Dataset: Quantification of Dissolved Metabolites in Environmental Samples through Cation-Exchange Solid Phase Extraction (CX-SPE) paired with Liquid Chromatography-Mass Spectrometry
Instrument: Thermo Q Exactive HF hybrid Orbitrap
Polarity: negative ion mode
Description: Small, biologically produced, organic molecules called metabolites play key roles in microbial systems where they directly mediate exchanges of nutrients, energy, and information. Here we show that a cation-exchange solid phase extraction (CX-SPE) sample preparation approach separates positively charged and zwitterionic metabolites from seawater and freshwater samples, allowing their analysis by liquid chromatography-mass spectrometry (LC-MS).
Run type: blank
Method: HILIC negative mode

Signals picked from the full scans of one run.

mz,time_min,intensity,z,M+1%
212.134,17.86,5.4e4,-,-
110.939,17.88,6.2e4,-,-
61.002,17.89,1.6e5,-,-
171.102,17.89,3.7e4,-,-
61.027,17.94,7.2e4,-,-
61.998,17.94,6.4e4,-,-
61.115,17.96,1.1e5,-,-
126.019,17.98,4.6e4,-,-
114.935,18.01,6.5e4,-,-
350.870,18.01,4.8e4,-,-
119.035,18.07,5.4e4,-,-
192.077,18.07,4.0e4,-,-
252.100,18.07,3.6e4,-,-
61.115,18.12,9.7e4,-,-
171.102,18.12,3.9e4,-,-
118.004,18.17,4.0e4,-,-
61.998,18.21,7.2e4,-,-
178.073,18.21,4.3e4,-,-
146.046,18.21,4.1e4,-,-
61.003,18.22,9.7e4,-,-
180.041,18.22,4.0e4,-,-
214.081,18.24,2.0e5,-,-
61.017,18.25,6.3e4,-,-
426.860,18.25,3.8e4,-,-
377.983,18.25,3.6e4,-,-
61.115,18.29,1.5e5,-,-
157.086,18.29,5.0e4,-,-
212.019,18.30,6.0e4,-,-
360.889,18.34,5.7e4,-,-
61.017,18.35,1.7e5,-,-
196.976,18.37,5.4e4,-,-
129.045,18.37,4.6e4,-,-
234.100,18.37,4.0e4,-,-
204.089,18.39,9.6e4,-,-
61.027,18.39,6.7e4,-,-
251.105,18.39,4.0e4,-,-
153.066,18.39,3.7e4,-,-
186.067,18.39,3.7e4,-,-
182.057,18.40,4.9e4,-,-
96.019,18.40,3.7e4,-,-
267.100,18.42,4.5e4,-,-
160.070,18.42,4.1e4,-,-
187.073,18.42,3.7e4,-,-
120.019,18.44,1.2e5,-,-
201.089,18.44,5.2e4,-,-
158.055,18.44,4.8e4,-,-
152.082,18.44,4.3e4,-,-
147.030,18.48,8.9e4,-,-
100.003,18.48,7.3e4,-,-
144.019,18.48,4.7e4,-,-
92.013,18.48,4.3e4,-,-
145.040,18.48,4.1e4,-,-
269.116,18.48,3.9e4,-,-
163.051,18.48,3.7e4,-,-
96.976,18.57,2.9e5,-,-
114.935,18.57,7.6e4,-,-
61.115,18.60,8.8e4,-,-
114.935,18.63,7.9e4,-,-
131.043,18.63,6.0e4,-,-
377.983,18.63,3.7e4,-,-
79.956,18.65,3.7e4,-,-
109.941,18.67,3.7e4,-,-
127.014,18.70,3.7e4,-,-
119.048,18.70,3.6e4,-,-
61.115,18.71,1.4e5,-,-
61.027,18.71,7.0e4,-,-
61.036,18.71,6.5e4,-,-
93.008,18.73,2.9e5,-,-
108.039,18.73,1.0e5,-,-
168.041,18.73,7.5e4,-,-
232.084,18.73,6.9e4,-,-
227.068,18.73,6.6e4,-,-
197.083,18.73,4.8e4,-,-
119.043,18.73,3.8e4,-,-
136.014,18.73,3.7e4,-,-
61.002,18.76,1.1e5,-,-
61.115,18.78,1.4e5,-,-
212.017,18.78,6.2e4,-,-
170.996,18.78,4.7e4,-,-
133.040,18.80,2.1e5,-,-
146.035,18.80,2.0e5,-,-
223.074,18.80,5.0e4,-,-
187.098,18.80,4.2e4,-,-
134.054,18.80,4.1e4,-,-
181.052,18.80,3.6e4,-,-
114.935,18.83,7.9e4,-,-
346.873,18.83,4.0e4,-,-
227.065,18.83,4.0e4,-,-
212.132,18.90,7.5e4,-,-
227.069,18.90,6.7e4,-,-
61.017,18.93,8.8e4,-,-
114.935,19.01,8.0e4,-,-
103.029,19.01,3.8e4,-,-
125.035,19.03,2.5e5,-,-
117.020,19.03,7.3e4,-,-
61.027,19.04,6.0e4,-,-
212.133,19.06,6.2e4,-,-
61.004,19.08,5.9e4,-,-
119.048,19.11,4.6e4,-,-
61.017,19.17,1.5e5,-,-
93.020,19.17,4.7e4,-,-
212.130,19.19,4.9e4,-,-
61.027,19.21,6.5e4,-,-
192.089,19.22,4.0e4,-,-
61.115,19.24,1.3e5,-,-
79.956,19.24,4.1e4,-,-
112.014,19.26,3.7e4,-,-
111.055,19.27,2.7e5,-,-
76.003,19.27,1.3e5,-,-
76.987,19.27,1.1e5,-,-
112.003,19.27,5.3e4,-,-
124.014,19.27,4.6e4,-,-
194.057,19.27,3.8e4,-,-
61.002,19.29,1.3e5,-,-
61.027,19.29,6.1e4,-,-
61.010,19.29,4.0e4,-,-
252.101,19.29,3.8e4,-,-
190.081,19.29,3.7e4,-,-
61.005,19.32,4.2e4,-,-
212.133,19.34,6.2e4,-,-
203.093,19.36,1.0e5,-,-
61.998,19.36,6.7e4,-,-
186.067,19.36,4.6e4,-,-
109.941,19.36,4.3e4,-,-
163.070,19.36,4.2e4,-,-
139.062,19.36,4.0e4,-,-
126.066,19.36,3.6e4,-,-
231.100,19.36,3.6e4,-,-
196.062,19.37,1.1e5,-,-
117.020,19.37,1.0e5,-,-
204.089,19.37,9.5e4,-,-
143.035,19.37,8.1e4,-,-
203.057,19.37,7.2e4,-,-
118.004,19.37,5.5e4,-,-
211.062,19.37,4.8e4,-,-
123.030,19.37,4.7e4,-,-
135.038,19.37,4.4e4,-,-
187.073,19.37,4.2e4,-,-
163.051,19.37,4.0e4,-,-
215.057,19.37,3.7e4,-,-
251.105,19.37,3.6e4,-,-
61.036,19.39,5.2e4,-,-
178.934,19.39,4.6e4,-,-
118.951,19.39,4.4e4,-,-
134.054,19.39,3.6e4,-,-
61.017,19.40,1.3e5,-,-
189.041,19.40,4.1e4,-,-
94.004,19.42,1.1e5,-,-
135.030,19.42,1.1e5,-,-
104.024,19.42,1.1e5,-,-
147.030,19.42,1.1e5,-,-
114.935,19.42,8.6e4,-,-
94.040,19.42,7.7e4,-,-
176.057,19.42,7.4e4,-,-
188.094,19.42,6.0e4,-,-
139.014,19.42,4.5e4,-,-
79.956,19.44,4.4e4,-,-
171.102,19.44,4.1e4,-,-
225.004,19.44,4.1e4,-,-
151.070,19.45,4.2e4,-,-
227.064,19.45,4.0e4,-,-
117.091,19.45,3.7e4,-,-
244.976,19.47,3.7e4,-,-
61.115,19.52,1.3e5,-,-
180.926,19.52,4.7e4,-,-
220.936,19.52,3.8e4,-,-
117.020,19.57,1.0e5,-,-
190.062,19.57,5.5e4,-,-
131.061,19.57,4.7e4,-,-
124.039,19.57,4.3e4,-,-
137.071,19.57,4.1e4,-,-
128.045,19.57,3.7e4,-,-
210.079,19.58,1.5e5,-,-
123.019,19.58,1.4e5,-,-
225.089,19.58,1.1e5,-,-
232.084,19.58,9.4e4,-,-
155.036,19.58,8.4e4,-,-
197.083,19.58,5.6e4,-,-
187.098,19.58,5.2e4,-,-
144.020,19.58,5.1e4,-,-
206.068,19.58,5.0e4,-,-
217.084,19.58,4.9e4,-,-
127.014,19.58,4.7e4,-,-
258.100,19.58,4.7e4,-,-
231.088,19.58,4.6e4,-,-
146.046,19.58,4.5e4,-,-
181.051,19.58,4.2e4,-,-
93.018,19.58,4.0e4,-,-
129.045,19.58,4.0e4,-,-
227.093,19.58,3.8e4,-,-
269.116,19.58,3.7e4,-,-
165.066,19.58,3.6e4,-,-
114.935,19.60,7.5e4,-,-
212.132,19.60,7.4e4,-,-
204.989,19.64,1.4e5,-,-
346.872,19.64,3.9e4,-,-
244.906,19.65,1.0e5,-,-
215.057,19.65,3.6e4,-,-
61.115,19.67,1.5e5,-,-
212.877,19.67,6.6e4,-,-
